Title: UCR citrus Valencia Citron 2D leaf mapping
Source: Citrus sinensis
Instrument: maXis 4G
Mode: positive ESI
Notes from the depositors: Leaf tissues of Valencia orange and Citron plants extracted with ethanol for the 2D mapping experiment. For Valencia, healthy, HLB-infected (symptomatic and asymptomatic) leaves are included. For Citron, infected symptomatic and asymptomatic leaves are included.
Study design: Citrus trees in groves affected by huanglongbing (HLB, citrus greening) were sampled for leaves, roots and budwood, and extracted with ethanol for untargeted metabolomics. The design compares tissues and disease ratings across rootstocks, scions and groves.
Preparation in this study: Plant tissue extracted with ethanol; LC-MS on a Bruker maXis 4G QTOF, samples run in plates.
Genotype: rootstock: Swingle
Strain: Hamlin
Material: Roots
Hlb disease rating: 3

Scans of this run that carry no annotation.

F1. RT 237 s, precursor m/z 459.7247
{"mz": [195.1075, 215.1079, 229.0889, 230.0943, 239.1132, 255.0888, 272.1027, 320.1222, 332.1444, 342.1691, 349.1740, 349.6773, 372.6892, 391.1270, 396.6955, 410.2073, 441.1544, 445.7401, 446.2279, 450.7134, 457.1758, 459.7259],
 "intensity": [4, 3, 5, 2, 2, 2, 2, 2, 3, 2, 2, 3, 2, 4, 3, 4, 2, 6, 5, 3, 2, 100]}

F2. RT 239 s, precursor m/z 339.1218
{"mz": [137.0932, 145.0271, 203.0666, 207.0907, 219.0886, 229.0989, 236.9644, 238.0812, 239.0918, 246.0822, 270.9143, 276.9397, 279.0753, 282.0938, 287.0880, 292.1063, 304.7436, 321.1075, 322.1255, 332.9426, 337.1056, 339.1204],
 "intensity": [3, 3, 5, 3, 4, 3, 4, 3, 3, 3, 3, 4, 3, 14, 3, 4, 5, 6, 4, 3, 44, 100]}

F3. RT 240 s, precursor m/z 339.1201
{"mz": [159.0452, 161.0584, 163.0498, 167.0499, 177.0617, 182.0853, 227.0741, 243.0915, 260.9138, 273.0733, 274.0894, 282.0949, 291.9980, 292.1268, 294.1025, 295.1108, 304.1069, 314.9352, 318.0844, 321.1032, 337.1064, 339.1210],
 "intensity": [4, 5, 3, 3, 3, 3, 3, 4, 3, 4, 3, 12, 3, 5, 7, 4, 4, 5, 3, 4, 58, 100]}

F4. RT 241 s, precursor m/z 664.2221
{"mz": [181.0480, 187.0707, 190.0166, 196.9551, 209.0838, 219.0621, 221.1995, 325.0956, 337.1031, 340.1185, 341.1258, 417.1470, 440.1452, 441.1574, 466.1822, 502.1670, 503.1724, 504.1841, 620.9641, 661.1597, 661.2610, 664.2216],
 "intensity": [5, 7, 5, 5, 9, 5, 5, 10, 6, 100, 21, 8, 9, 5, 5, 32, 8, 5, 6, 7, 6, 75]}

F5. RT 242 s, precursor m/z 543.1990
{"mz": [185.0137, 196.1117, 253.0842, 283.0950, 284.0974, 339.9793, 395.4848, 498.4918, 507.4944, 508.0025, 509.9975, 516.5042, 540.1893],
 "intensity": [2, 2, 3, 100, 17, 2, 3, 10, 11, 4, 6, 5, 6]}

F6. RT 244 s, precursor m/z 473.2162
{"mz": [95.0489, 161.0596, 175.0337, 185.0948, 187.0758, 199.1204, 214.0971, 245.0914, 252.1474, 283.1761, 369.2117, 393.2047, 411.2164, 413.1861, 418.2234, 425.1971, 427.2084, 429.2241, 452.1615, 471.1222, 471.2008, 473.2197],
 "intensity": [14, 50, 15, 17, 18, 14, 14, 14, 15, 16, 21, 15, 14, 25, 14, 43, 26, 15, 15, 14, 69, 100]}

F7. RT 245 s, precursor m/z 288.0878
{"mz": [101.0242, 113.0675, 123.1114, 170.0580, 210.1030, 211.0407, 220.9354, 221.9352, 222.9281, 227.0574, 229.0273, 230.0496, 244.0614, 254.1471, 258.0449, 263.8982, 264.9072, 265.9141, 272.0768, 273.0652, 283.0496, 288.0896],
 "intensity": [8, 11, 8, 12, 10, 9, 9, 12, 9, 14, 8, 14, 27, 7, 38, 7, 10, 9, 10, 18, 7, 100]}

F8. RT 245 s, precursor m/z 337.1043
{"mz": [97.9971, 162.0851, 182.9443, 187.1077, 204.0791, 212.1133, 215.0631, 222.1158, 252.1030, 254.8690, 257.0822, 273.0926, 275.1195, 282.0964, 290.2825, 302.1241, 303.1194, 305.1076, 306.1126, 312.0990, 328.6546, 337.1062],
 "intensity": [5, 7, 5, 5, 5, 5, 4, 5, 6, 4, 7, 8, 7, 32, 6, 6, 7, 9, 4, 6, 5, 100]}

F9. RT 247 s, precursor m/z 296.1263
{"mz": [115.0020, 135.0450, 173.0917, 174.0562, 191.0879, 192.0293, 203.1421, 220.0604, 221.0679, 238.0745, 248.9462, 252.1514, 260.0864, 268.9211, 272.9133, 275.1422, 279.2382, 283.0992, 286.0548, 292.0704, 294.1058, 296.1288],
 "intensity": [6, 6, 6, 4, 5, 4, 4, 10, 12, 7, 6, 4, 6, 4, 5, 4, 5, 6, 5, 5, 7, 100]}

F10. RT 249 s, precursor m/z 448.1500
{"mz": [135.0805, 145.0663, 158.9983, 195.0745, 197.0989, 201.0080, 207.0194, 215.1158, 225.1272, 245.0853, 255.0435, 260.9828, 261.0345, 279.0378, 323.2078, 324.1270, 341.2133, 396.1460, 417.1511, 426.1564, 426.6601, 428.1244],
 "intensity": [23, 34, 18, 15, 16, 18, 16, 21, 15, 16, 17, 15, 17, 37, 15, 15, 15, 97, 22, 100, 49, 16]}

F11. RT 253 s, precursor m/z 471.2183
{"mz": [123.0765, 159.0785, 161.0586, 169.0995, 177.0096, 187.0794, 197.0945, 199.1066, 205.0524, 227.0932, 245.1374, 259.1132, 267.1199, 291.1377, 329.1768, 367.1922, 369.2042, 396.1434, 413.1917, 425.1982, 426.1501, 471.2204],
 "intensity": [2, 2, 11, 2, 2, 2, 2, 2, 2, 11, 6, 2, 6, 2, 2, 2, 2, 5, 2, 6, 4, 100]}

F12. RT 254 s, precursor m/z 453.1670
{"mz": [310.0667, 335.0709, 339.0990, 351.0960, 363.1005, 365.1163, 367.1270, 375.1365, 377.0645, 377.1160, 378.1139, 379.1324, 380.1261, 392.1372, 393.1415, 406.1084, 407.1600, 408.1682, 423.1204, 438.1418, 451.2841, 453.1671],
 "intensity": [2, 2, 3, 4, 5, 2, 2, 2, 2, 24, 3, 2, 2, 9, 2, 2, 31, 4, 3, 3, 2, 100]}

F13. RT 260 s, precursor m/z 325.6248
{"mz": [161.0724, 176.0693, 202.0889, 203.0758, 211.0745, 213.0833, 229.0867, 233.1231, 238.0901, 239.0690, 243.0956, 248.1464, 260.1040, 269.1049, 271.1000, 271.1580, 273.1233, 282.0948, 283.1148, 291.0984, 305.1102, 314.1158],
 "intensity": [11, 12, 11, 19, 13, 11, 27, 16, 19, 17, 21, 12, 19, 36, 21, 11, 17, 25, 20, 100, 16, 20]}

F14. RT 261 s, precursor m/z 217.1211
{"mz": [77.0435, 88.9510, 105.0376, 145.0983, 151.9415, 157.0853, 161.0412, 170.0408, 175.0289, 175.1131, 177.0091, 198.0570, 200.0392, 202.0509, 207.0557, 212.9576, 217.1175],
 "intensity": [5, 11, 21, 8, 11, 9, 11, 12, 9, 7, 6, 6, 8, 10, 4, 7, 100]}

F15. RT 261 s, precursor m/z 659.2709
{"mz": [95.0494, 145.0651, 157.1017, 161.0592, 175.0755, 201.0952, 203.0714, 205.0481, 219.0659, 233.0853, 244.0664, 263.1089, 274.0697, 296.0997, 337.1002, 360.1667, 373.1845, 437.2033, 561.8391, 599.2580, 600.2582, 659.2720],
 "intensity": [26, 38, 32, 35, 29, 35, 40, 30, 25, 26, 25, 25, 26, 25, 39, 26, 37, 30, 26, 27, 36, 100]}

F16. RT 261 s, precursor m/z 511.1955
{"mz": [123.0770, 131.0468, 133.0674, 147.0505, 161.0597, 175.1089, 183.0789, 203.0715, 210.1114, 243.1060, 281.0839, 309.1521, 366.0908, 413.1904, 429.2422, 471.1936, 491.2286, 492.1309, 492.2314, 509.1958, 509.2356, 511.2003],
 "intensity": [21, 20, 19, 26, 34, 24, 21, 45, 19, 20, 22, 23, 21, 21, 20, 23, 40, 21, 30, 24, 27, 100]}

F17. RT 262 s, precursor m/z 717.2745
{"mz": [86.0938, 187.1055, 229.0830, 231.0613, 244.0634, 272.0875, 300.2701, 324.1133, 368.0820, 415.0903, 439.1171, 530.2113, 555.2140, 556.2372, 572.7859, 619.2820, 649.9678, 682.2582, 696.2369, 714.8455, 715.7352, 717.2695],
 "intensity": [8, 8, 17, 9, 12, 8, 10, 8, 9, 10, 11, 8, 15, 8, 9, 10, 9, 12, 8, 10, 8, 100]}

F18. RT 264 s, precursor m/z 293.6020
{"mz": [115.0020, 120.0424, 134.0552, 140.0416, 157.1011, 159.0825, 187.0947, 200.1284, 203.0364, 232.1245, 240.1200, 249.0484, 251.0541, 252.0854, 259.1023, 269.0998, 270.9275, 274.0720, 277.0974, 282.0959, 284.0515, 292.0952],
 "intensity": [40, 52, 50, 39, 44, 53, 47, 42, 40, 39, 48, 53, 47, 45, 100, 53, 53, 42, 60, 71, 39, 42]}

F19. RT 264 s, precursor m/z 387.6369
{"mz": [95.0860, 134.0585, 146.9891, 177.0064, 225.0850, 229.0767, 234.0921, 257.0927, 276.0958, 297.1074, 303.1160, 315.1200, 324.1262, 327.1293, 331.1294, 333.1311, 345.1345, 354.1410, 363.1079, 363.1394, 370.1638, 374.6513],
 "intensity": [22, 22, 20, 50, 24, 21, 33, 24, 20, 35, 22, 100, 74, 30, 21, 36, 50, 93, 25, 22, 21, 25]}

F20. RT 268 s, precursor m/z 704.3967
{"mz": [203.0974, 211.1046, 221.1327, 223.1428, 249.1272, 256.1241, 271.1035, 306.1473, 307.1450, 313.1484, 373.2199, 391.2249, 450.2463, 456.2831, 478.2307, 495.2957, 539.3238, 591.3148, 668.3727, 686.3834, 687.4023, 704.3975],
 "intensity": [7, 5, 12, 9, 9, 6, 7, 16, 9, 5, 6, 7, 8, 6, 8, 7, 6, 10, 5, 13, 8, 100]}

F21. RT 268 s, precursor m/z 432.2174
{"mz": [83.0499, 83.0893, 133.9771, 158.0621, 159.0642, 175.0380, 182.1004, 193.9829, 200.1068, 201.1116, 245.0648, 275.0600, 275.8760, 299.1226, 306.8976, 334.1836, 351.1706, 357.0818, 367.1676, 372.9718, 386.2164, 430.2412],
 "intensity": [7, 5, 6, 18, 6, 4, 8, 5, 100, 4, 5, 6, 5, 4, 5, 5, 7, 5, 6, 6, 4, 5]}

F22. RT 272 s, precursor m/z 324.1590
{"mz": [105.0341, 107.0874, 124.0332, 131.9797, 139.0737, 145.0702, 159.0570, 165.0416, 185.0858, 199.7966, 213.0616, 239.1089, 248.1101, 280.7352, 282.0898, 289.8687, 291.0546, 299.0799, 301.9921, 302.0874, 322.1501, 324.1557],
 "intensity": [29, 8, 10, 10, 8, 16, 11, 9, 7, 12, 7, 10, 12, 10, 29, 7, 8, 8, 9, 8, 16, 100]}

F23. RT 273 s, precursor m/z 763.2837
{"mz": [109.0294, 127.0408, 161.0620, 173.0584, 173.0963, 213.0903, 231.0508, 245.0323, 245.0857, 409.2039, 411.2148, 419.1928, 437.2063, 439.1998, 455.2120, 456.2115, 472.2351, 515.2292, 516.2297, 517.2356, 522.1187, 763.2780],
 "intensity": [20, 22, 36, 14, 13, 36, 23, 13, 23, 14, 18, 12, 13, 15, 19, 13, 13, 100, 23, 14, 18, 12]}

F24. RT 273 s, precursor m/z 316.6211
{"mz": [84.9585, 123.1103, 146.0576, 149.0595, 175.0492, 177.0607, 191.0379, 211.0905, 212.1016, 217.0852, 230.0437, 238.1024, 252.1016, 265.0994, 274.0999, 282.0950, 283.0708, 283.1061, 291.1131, 294.1033, 295.1084, 305.3455],
 "intensity": [14, 15, 17, 52, 16, 14, 17, 14, 15, 16, 27, 28, 19, 20, 16, 100, 18, 50, 18, 28, 20, 15]}

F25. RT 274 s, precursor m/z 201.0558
{"mz": [95.0819, 115.0586, 125.0035, 128.0664, 130.0682, 131.0712, 141.0393, 147.1054, 151.0240, 156.0438, 157.0877, 160.0320, 168.0197, 169.0339, 176.9797, 177.0188, 178.0404, 178.9686, 181.0397, 187.0428, 198.0542, 201.0552],
 "intensity": [7, 6, 10, 7, 9, 6, 13, 7, 6, 7, 14, 14, 6, 56, 26, 6, 100, 7, 9, 28, 7, 36]}

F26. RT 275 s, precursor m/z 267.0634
{"mz": [85.0509, 113.0589, 130.9992, 134.0747, 135.1109, 181.1029, 189.0525, 192.1410, 193.0934, 201.0207, 207.0753, 208.0861, 212.1034, 216.9691, 233.1879, 236.1066, 237.1613, 243.0572, 250.1617, 252.1140, 265.1130, 267.0650],
 "intensity": [2, 2, 2, 2, 1, 1, 3, 2, 3, 2, 1, 2, 2, 2, 2, 2, 2, 1, 2, 2, 4, 100]}

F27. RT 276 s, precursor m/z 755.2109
{"mz": [245.0814, 264.0595, 267.0641, 268.0673, 273.0588, 282.0651, 285.0743, 286.0773, 291.0708, 319.0478, 386.0948, 395.0977, 396.0984, 404.1024, 508.1286, 509.1353, 510.1301, 511.1365, 512.1384, 517.1367, 528.6420],
 "intensity": [11, 2, 100, 15, 5, 10, 32, 4, 5, 3, 4, 28, 3, 6, 36, 8, 2, 35, 11, 2, 3]}

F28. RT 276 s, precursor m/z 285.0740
{"mz": [134.1087, 145.1065, 159.0868, 177.0509, 184.0383, 193.0186, 201.0163, 201.0810, 202.0332, 225.9452, 240.1049, 246.0868, 266.0429, 267.0344, 268.1324, 273.0655, 274.0719, 275.0764, 275.8483, 282.0652, 283.0869, 283.2783],
 "intensity": [9, 10, 13, 9, 10, 10, 10, 10, 9, 12, 12, 10, 10, 10, 12, 100, 26, 12, 17, 33, 16, 11]}

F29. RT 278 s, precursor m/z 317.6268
{"mz": [135.0789, 155.0532, 194.0967, 208.0961, 213.0896, 216.0836, 216.1136, 225.0870, 229.1008, 234.0906, 238.1055, 239.0950, 243.0961, 247.1122, 252.1022, 253.0928, 274.0977, 282.0927, 283.1019, 285.0948, 295.1137, 306.1252],
 "intensity": [11, 16, 10, 14, 15, 13, 10, 12, 36, 23, 43, 11, 37, 10, 44, 10, 17, 10, 100, 11, 41, 13]}

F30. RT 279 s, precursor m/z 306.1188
{"mz": [113.0616, 125.0974, 162.9948, 195.0549, 201.0224, 203.0342, 220.0985, 221.1057, 229.0967, 234.0884, 238.1111, 240.1093, 243.1067, 247.0996, 252.1014, 259.0994, 269.0871, 283.1051, 287.0934, 291.1002, 295.1132, 306.1189],
 "intensity": [24, 16, 18, 16, 24, 30, 16, 26, 35, 21, 39, 20, 28, 26, 50, 25, 18, 100, 22, 17, 21, 30]}

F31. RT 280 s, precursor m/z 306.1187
{"mz": [95.0120, 119.0843, 121.0461, 134.0602, 135.0809, 155.0518, 173.0203, 199.0333, 203.1026, 216.1145, 229.0999, 234.0657, 234.0893, 238.1059, 245.1269, 252.1066, 259.0966, 269.1045, 283.1015, 286.1028, 294.0988, 295.1109],
 "intensity": [14, 28, 15, 59, 17, 22, 13, 14, 15, 16, 23, 16, 22, 15, 16, 28, 26, 22, 100, 20, 24, 14]}

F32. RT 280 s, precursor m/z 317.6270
{"mz": [97.9924, 155.0547, 161.0626, 192.0775, 203.1013, 204.0833, 208.0910, 216.1105, 217.1162, 221.0993, 229.1003, 234.0958, 238.1050, 243.0981, 252.1002, 256.0857, 269.1067, 274.1013, 282.0927, 283.1016, 284.1251, 295.1133],
 "intensity": [7, 16, 7, 7, 8, 8, 8, 9, 9, 8, 38, 15, 57, 37, 37, 7, 15, 8, 10, 100, 13, 28]}

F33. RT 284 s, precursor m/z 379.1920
{"mz": [95.0096, 159.0094, 160.0097, 161.0061, 229.0857, 379.1920],
 "intensity": [13, 100, 8, 3, 3, 29]}

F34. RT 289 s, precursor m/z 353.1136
{"mz": [252.0521, 253.0573, 253.0787, 257.0521, 269.0536, 281.0556, 282.0651, 283.0757, 295.0750, 296.0726, 297.0545, 298.0586, 299.0631, 306.0632, 311.1039, 321.0895, 323.0661, 324.0684, 325.1170, 326.1129, 338.0892, 353.1129],
 "intensity": [1, 2, 1, 3, 1, 2, 2, 2, 5, 2, 2, 14, 2, 2, 2, 2, 11, 5, 6, 3, 3, 100]}

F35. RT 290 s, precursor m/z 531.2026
{"mz": [145.0654, 161.0571, 409.2034, 427.2137, 468.1746, 471.1972, 477.1881, 477.6801, 483.1696, 484.1741, 486.1909, 486.6958, 487.1923, 490.1778, 490.6815, 493.1838, 494.1924, 499.1797, 499.6826, 500.1900, 501.1847, 502.1842],
 "intensity": [15, 29, 17, 17, 18, 18, 44, 20, 44, 17, 56, 34, 22, 58, 42, 63, 25, 100, 43, 13, 67, 22]}

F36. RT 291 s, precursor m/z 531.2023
{"mz": [161.0592, 409.2038, 425.1961, 471.2004, 477.1856, 477.6855, 483.1680, 486.1921, 486.6908, 490.1756, 490.6743, 491.1736, 493.1828, 494.1811, 499.1818, 499.6801, 500.1866, 501.1788, 502.1830, 508.1743, 508.6960, 511.1955],
 "intensity": [32, 17, 13, 14, 38, 39, 35, 47, 27, 69, 45, 12, 100, 13, 85, 62, 12, 56, 15, 12, 13, 14]}

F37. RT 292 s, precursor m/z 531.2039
{"mz": [161.0609, 367.2028, 409.2059, 427.2097, 468.1845, 477.1915, 477.6866, 483.1666, 486.1889, 486.6934, 487.2002, 490.1807, 490.6808, 493.1855, 499.1820, 499.6848, 500.1790, 501.1796, 502.1855, 508.1869, 510.6956, 511.2001],
 "intensity": [37, 11, 24, 22, 15, 50, 27, 38, 20, 32, 13, 71, 52, 100, 55, 29, 11, 74, 22, 14, 11, 15]}

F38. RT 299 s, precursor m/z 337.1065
{"mz": [137.0881, 165.0728, 179.1642, 205.0823, 209.0903, 233.1226, 237.0942, 259.1396, 267.0563, 271.1168, 273.8545, 274.1003, 282.0858, 286.9023, 289.2057, 291.1000, 294.0626, 300.1713, 304.1461, 324.0943, 335.1179, 337.1060],
 "intensity": [7, 7, 12, 8, 8, 11, 8, 10, 11, 7, 8, 8, 13, 9, 7, 10, 13, 7, 7, 12, 9, 100]}

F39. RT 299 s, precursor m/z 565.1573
{"mz": [117.0692, 133.0419, 160.0473, 217.0832, 226.9969, 228.0388, 229.0807, 259.0455, 272.0912, 294.0735, 295.0479, 295.0813, 313.0836, 337.1057, 346.0623, 490.1407, 507.5058, 530.1826, 538.0923, 562.2023, 562.7361, 563.1469],
 "intensity": [4, 3, 3, 3, 4, 4, 5, 5, 17, 100, 5, 18, 3, 11, 5, 6, 5, 4, 4, 5, 4, 3]}

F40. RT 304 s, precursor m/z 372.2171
{"mz": [77.0411, 121.0651, 135.0443, 150.0546, 153.0901, 167.0544, 168.0650, 178.0898, 183.1349, 188.8102, 194.0817, 262.1175, 274.0332, 300.1073, 304.0861, 309.0624, 320.1802, 331.1832, 341.1797, 349.0161, 354.8912, 372.2165],
 "intensity": [5, 5, 77, 13, 4, 9, 9, 8, 4, 4, 19, 5, 5, 4, 6, 5, 4, 4, 6, 6, 8, 100]}

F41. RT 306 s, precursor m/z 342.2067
{"mz": [107.0483, 161.1366, 178.9362, 180.0670, 251.1361, 267.0579, 274.0689, 282.0762, 283.0833, 292.0651, 292.1003, 303.1231, 308.0921, 310.0742, 324.0930, 325.0961, 326.0971, 327.1377, 332.2099, 340.0621, 340.1188, 342.2105],
 "intensity": [3, 5, 3, 10, 3, 5, 5, 5, 5, 3, 3, 3, 5, 22, 4, 22, 10, 4, 3, 6, 100, 17]}

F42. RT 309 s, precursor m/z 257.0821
{"mz": [85.0773, 160.0383, 162.1408, 175.0429, 187.0399, 189.0537, 201.0545, 205.0531, 208.0890, 213.0472, 215.0692, 216.0943, 217.0818, 227.0750, 229.0552, 229.0852, 234.9375, 236.2219, 243.0633, 244.0777, 252.9473, 257.0831],
 "intensity": [13, 10, 12, 9, 25, 32, 20, 20, 10, 16, 12, 11, 14, 18, 43, 23, 24, 12, 13, 14, 42, 100]}

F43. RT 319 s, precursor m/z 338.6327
{"mz": [81.0339, 98.9758, 116.9864, 131.0852, 134.9968, 135.0791, 140.0018, 153.0061, 158.0130, 176.0230, 187.1118, 213.0859, 216.1136, 221.1002, 225.0843, 229.0997, 234.0927, 243.0949, 259.1058, 273.1077, 282.1118, 337.1046],
 "intensity": [16, 79, 62, 16, 78, 33, 34, 16, 81, 72, 17, 20, 23, 27, 16, 42, 100, 80, 22, 19, 18, 79]}

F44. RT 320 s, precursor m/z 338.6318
{"mz": [95.0481, 98.9749, 116.9871, 121.1064, 134.9969, 140.0037, 153.0072, 158.0117, 176.0220, 189.1291, 216.1143, 220.0929, 234.0911, 243.0983, 252.1010, 256.0829, 259.1149, 264.1035, 273.1083, 274.1049, 286.0961, 337.1066],
 "intensity": [27, 92, 77, 19, 40, 26, 23, 73, 63, 19, 38, 28, 80, 100, 39, 27, 23, 28, 47, 23, 27, 92]}

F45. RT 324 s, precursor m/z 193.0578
{"mz": [81.0680, 84.0801, 113.8731, 137.1305, 146.0319, 152.0194, 155.0836, 159.0656, 161.0372, 161.0652, 163.0794, 169.0675, 170.0417, 170.1755, 170.9469, 171.0452, 171.0778, 177.2283, 179.0491, 183.0834, 184.1909, 193.0595],
 "intensity": [9, 12, 7, 8, 9, 10, 13, 10, 37, 8, 12, 13, 100, 12, 7, 10, 11, 8, 62, 18, 9, 57]}

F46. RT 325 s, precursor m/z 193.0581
{"mz": [125.0054, 133.0425, 141.0207, 141.0713, 143.0264, 149.1333, 151.0239, 151.0745, 152.0306, 154.0780, 155.0860, 161.0367, 162.0349, 163.0370, 170.0431, 170.9595, 174.8235, 176.2166, 179.0476, 183.0801, 184.0515, 193.0559],
 "intensity": [8, 7, 6, 9, 8, 6, 12, 14, 20, 6, 19, 86, 8, 9, 100, 6, 11, 11, 66, 9, 8, 48]}

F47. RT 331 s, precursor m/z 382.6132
{"mz": [159.0432, 175.0404, 183.0808, 187.0399, 189.0560, 211.0762, 213.0560, 229.0862, 230.0893, 248.0602, 257.0652, 266.0709, 267.0731, 275.0746, 281.0792, 285.0447, 303.0544, 304.0630, 362.1008, 371.1059, 372.1060, 380.1112],
 "intensity": [3, 9, 3, 4, 4, 11, 4, 19, 3, 3, 27, 74, 5, 28, 5, 7, 22, 3, 17, 100, 10, 33]}

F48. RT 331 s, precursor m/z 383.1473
{"mz": [175.0387, 183.0807, 187.0784, 211.0758, 229.0871, 248.0592, 257.0655, 266.0709, 267.0711, 275.0747, 281.0790, 303.0535, 321.0674, 362.1034, 363.1059, 371.1059, 372.1076, 373.1053, 380.0621, 380.1092, 381.1129, 383.1470],
 "intensity": [1, 1, 1, 2, 3, 1, 3, 14, 1, 5, 1, 3, 1, 4, 1, 32, 2, 1, 1, 11, 1, 100]}

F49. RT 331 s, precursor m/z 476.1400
{"mz": [175.0420, 229.0867, 230.0886, 248.0605, 251.0688, 252.0707, 257.0659, 266.0716, 269.0779, 270.0834, 275.0759, 303.0544, 315.2373, 371.1055, 380.1081, 476.1385],
 "intensity": [3, 49, 7, 2, 100, 10, 7, 13, 30, 6, 5, 5, 3, 17, 7, 5]}

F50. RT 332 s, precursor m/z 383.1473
{"mz": [155.0861, 161.0386, 175.0425, 213.0513, 229.0872, 230.0922, 257.0675, 266.0712, 275.0751, 281.0757, 285.0521, 303.0541, 304.0539, 321.0678, 362.0988, 371.1065, 371.3226, 372.1087, 380.1104, 381.1170, 383.1473],
 "intensity": [1, 1, 1, 1, 2, 1, 2, 8, 4, 1, 1, 4, 1, 1, 3, 13, 1, 1, 4, 1, 100]}

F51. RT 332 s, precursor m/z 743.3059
{"mz": [175.0396, 187.0417, 229.0863, 230.0907, 383.1464, 384.1518],
 "intensity": [7, 4, 100, 14, 31, 8]}

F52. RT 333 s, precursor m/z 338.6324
{"mz": [98.9752, 116.9853, 140.0009, 143.0853, 153.0065, 155.0852, 158.0119, 176.0229, 195.1232, 199.0378, 203.0246, 210.1004, 227.1415, 229.0928, 234.0862, 256.0886, 265.0940, 274.0963, 286.0735, 286.1016, 313.1069, 337.1026],
 "intensity": [52, 30, 16, 16, 18, 21, 99, 95, 13, 31, 18, 16, 16, 16, 30, 16, 26, 17, 13, 21, 14, 100]}

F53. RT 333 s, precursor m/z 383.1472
{"mz": [155.0875, 175.0376, 185.0594, 201.0552, 211.0767, 229.0910, 257.0665, 266.0722, 266.2510, 275.0740, 277.0752, 281.0751, 285.0463, 303.0546, 321.0607, 362.1038, 371.1066, 372.1034, 372.9800, 380.1120, 381.1081, 383.1463],
 "intensity": [6, 5, 5, 5, 7, 26, 22, 72, 5, 30, 4, 4, 5, 20, 5, 6, 80, 9, 4, 26, 4, 100]}

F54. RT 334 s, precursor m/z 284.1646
{"mz": [96.9633, 128.0558, 168.0803, 175.0384, 180.0800, 181.0896, 196.0655, 196.1126, 197.0837, 208.1075, 210.1272, 224.0874, 224.1057, 230.0842, 234.1254, 236.0930, 238.1620, 243.1122, 266.1504, 267.1554, 273.0813, 274.0799],
 "intensity": [6, 9, 8, 13, 17, 77, 7, 100, 7, 8, 8, 7, 7, 22, 6, 10, 7, 14, 36, 12, 15, 8]}

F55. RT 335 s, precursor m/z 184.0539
{"mz": [97.9904, 111.1166, 128.0596, 129.0691, 133.0416, 138.1301, 141.9579, 143.0864, 147.0435, 152.0307, 152.1635, 156.0195, 159.9679, 161.0370, 162.0379, 167.1015, 170.0165, 170.0426, 173.0431, 178.1069, 179.0475, 182.0515],
 "intensity": [4, 4, 6, 8, 11, 4, 6, 4, 7, 23, 5, 6, 5, 77, 6, 4, 5, 100, 9, 6, 45, 10]}

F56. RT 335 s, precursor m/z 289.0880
{"mz": [155.0865, 163.0385, 170.0425, 175.0376, 179.0476, 185.0600, 187.0372, 211.0690, 223.0475, 229.0863, 230.0873, 248.0610, 251.0720, 257.0663, 266.0710, 269.0786, 273.0661, 274.0654, 275.0755, 276.0822, 278.0843, 285.0416],
 "intensity": [8, 5, 5, 9, 6, 6, 4, 7, 5, 33, 4, 10, 15, 26, 77, 6, 9, 4, 100, 8, 6, 5]}

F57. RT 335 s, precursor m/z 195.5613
{"mz": [93.0706, 128.0620, 129.0686, 133.0422, 135.0478, 142.0462, 152.0323, 155.0580, 155.0883, 161.0363, 161.1969, 169.0671, 170.0424, 172.0807, 173.0436, 174.9718, 179.0480, 181.0841, 182.0524, 184.0516, 191.0532, 193.0576],
 "intensity": [4, 4, 3, 5, 4, 4, 11, 4, 6, 65, 6, 3, 100, 6, 9, 7, 27, 4, 24, 8, 8, 58]}

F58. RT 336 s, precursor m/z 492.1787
{"mz": [229.0881, 251.0670, 261.1825, 264.1009, 265.1042, 269.0774, 273.0767, 282.1089, 283.1143, 305.1289, 489.2233, 490.2309],
 "intensity": [4, 11, 4, 100, 14, 3, 2, 20, 4, 3, 14, 6]}

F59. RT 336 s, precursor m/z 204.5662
{"mz": [124.0841, 140.0024, 143.0865, 144.0552, 147.1170, 148.1196, 149.0081, 152.0217, 160.0192, 164.0502, 170.0445, 172.0278, 174.0737, 175.0381, 178.0318, 182.0588, 186.0840, 191.0560, 192.0405, 193.0548, 194.0616, 195.0369],
 "intensity": [34, 38, 37, 30, 32, 30, 44, 35, 72, 33, 42, 100, 30, 57, 29, 61, 38, 34, 46, 53, 34, 32]}

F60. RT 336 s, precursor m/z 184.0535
{"mz": [102.9677, 113.9625, 133.0436, 133.9782, 134.0206, 139.0590, 141.9607, 142.9841, 144.9529, 152.0305, 155.0511, 155.0798, 157.0668, 159.9684, 161.0382, 161.1903, 170.0424, 172.0394, 173.0445, 175.0511, 179.0475, 182.0553],
 "intensity": [7, 14, 11, 10, 7, 7, 15, 9, 7, 31, 9, 11, 8, 13, 71, 12, 100, 10, 17, 7, 42, 39]}

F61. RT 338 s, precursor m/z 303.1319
{"mz": [93.0756, 194.0955, 206.0812, 215.0615, 217.0647, 217.1066, 227.1217, 240.1088, 244.0612, 249.1187, 259.0801, 261.1292, 262.1077, 264.0999, 269.0654, 271.1095, 274.1109, 281.1411, 283.1202, 286.0692, 287.0794, 288.0833],
 "intensity": [18, 19, 22, 18, 18, 43, 24, 100, 18, 57, 32, 20, 32, 33, 38, 29, 23, 19, 29, 37, 65, 23]}

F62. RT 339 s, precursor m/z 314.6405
{"mz": [149.0588, 157.0605, 173.0463, 206.0807, 209.1097, 215.0818, 217.1040, 218.1163, 219.0882, 227.1162, 231.1141, 239.1056, 240.1101, 248.1047, 249.1166, 252.1201, 257.0815, 259.1462, 262.1083, 271.1062, 273.1694, 274.1163],
 "intensity": [15, 7, 7, 39, 6, 8, 6, 17, 17, 8, 18, 11, 100, 8, 48, 11, 23, 6, 25, 15, 6, 7]}

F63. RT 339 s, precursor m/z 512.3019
{"mz": [229.0881, 243.1078, 251.0669, 252.0739, 267.0605, 268.1455, 268.1667, 270.0775, 281.0793, 282.0811, 286.0498, 299.0919, 300.0908, 309.1641, 340.0783, 359.2356, 403.0919, 405.2514, 453.0153, 509.1602, 510.1490, 512.3008],
 "intensity": [13, 7, 7, 6, 10, 6, 8, 6, 30, 13, 6, 17, 6, 7, 6, 12, 8, 6, 7, 28, 17, 100]}
